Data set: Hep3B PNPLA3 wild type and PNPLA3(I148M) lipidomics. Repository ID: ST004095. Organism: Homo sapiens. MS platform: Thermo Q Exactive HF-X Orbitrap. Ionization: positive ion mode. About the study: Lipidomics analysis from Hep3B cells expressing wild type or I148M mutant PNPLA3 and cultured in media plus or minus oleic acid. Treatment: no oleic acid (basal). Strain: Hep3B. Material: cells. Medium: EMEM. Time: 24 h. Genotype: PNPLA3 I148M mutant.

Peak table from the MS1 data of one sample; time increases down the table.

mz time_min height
574.4908 19.37 7.0e5
330.2636 19.37 5.1e5
1029.9258 19.37 4.7e5
785.6625 19.39 5.2e6
495.4405 19.39 1.7e6
509.4564 19.39 1.5e6
801.6365 19.39 1.4e6
836.7331 19.39 1.3e6
1695.4419 19.39 9.4e5
649.5187 19.39 8.2e5
1684.4438 19.39 7.6e5
239.1487 19.39 5.5e5
549.4874 19.40 4.8e6
950.7781 19.40 4.4e6
1771.4727 19.40 1.3e6
621.4874 19.40 9.8e5
352.2453 19.40 9.0e5
918.6909 19.40 8.9e5
545.4560 19.40 8.1e5
1798.4918 19.40 7.8e5
718.6159 19.40 5.7e5
886.9825 19.40 5.6e5
223.6846 19.40 5.5e5
1633.4222 19.40 5.2e5
1500.0648 19.40 4.6e5
889.6676 19.42 5.7e6
523.4718 19.42 4.9e6
1459.0368 19.42 3.3e6
924.7648 19.42 3.3e6
623.5026 19.42 1.9e6
936.7967 19.42 1.7e6
1745.4606 19.42 1.6e6
759.6431 19.42 1.3e6
595.4715 19.42 1.2e6
1657.4252 19.42 9.8e5
1721.4565 19.42 9.6e5
878.7299 19.42 7.6e5
1671.4356 19.42 6.2e5
981.8617 19.42 6.1e5
1006.8616 19.42 5.8e5
716.6301 19.42 5.6e5
645.6285 19.42 5.4e5
223.6902 19.42 5.3e5
285.2421 19.42 5.0e5
947.9076 19.42 5.0e5
507.4402 19.43 1.3e6
778.7638 19.43 1.2e6
481.4250 19.43 9.7e5
234.0970 19.43 8.6e5
804.7800 19.45 8.3e5
828.6545 19.45 8.0e5
1485.0504 19.45 7.1e5
995.8504 19.45 5.2e5
533.4561 19.45 5.0e5
681.5945 19.46 6.6e5
1022.8169 19.48 1.0e6
913.7246 19.48 5.7e5
951.7403 19.49 2.5e6
1565.4116 19.49 2.2e6
419.3151 19.49 1.3e6
863.7092 19.49 9.9e5
1368.9904 19.49 7.3e5
996.8007 19.51 4.4e6
369.3512 19.51 3.3e6
941.6993 19.51 3.1e6
837.6933 19.51 2.3e6
887.7089 19.51 1.6e6
976.7958 19.51 1.4e6
682.6146 19.51 8.9e5
853.6673 19.51 8.4e5
1548.3860 19.51 8.0e5
903.6827 19.51 6.8e5
962.8137 19.51 6.3e5
931.9162 19.51 6.0e5
256.2631 19.51 5.7e5
888.7644 19.51 5.4e5
734.5665 19.51 4.7e5
856.7386 19.52 6.6e6
1395.0057 19.52 3.1e6
759.6720 19.52 1.4e6
968.7172 19.52 8.1e5
932.9187 19.52 7.1e5
516.5138 19.52 6.9e5
879.6840 19.52 4.9e5
739.7023 19.52 4.8e5
970.7853 19.54 3.5e6
968.9144 19.54 2.4e6
969.8359 19.54 1.6e6
683.6566 19.54 1.5e6
951.8840 19.54 1.4e6
1403.9947 19.54 1.2e6
864.7140 19.54 8.3e5
861.6948 19.54 6.8e5
1369.9938 19.54 6.6e5
1425.9747 19.54 5.5e5
760.6884 19.54 5.3e5
838.6976 19.55 1.5e6
977.7542 19.55 1.1e6
960.7982 19.55 6.7e5
226.9512 19.55 5.4e5
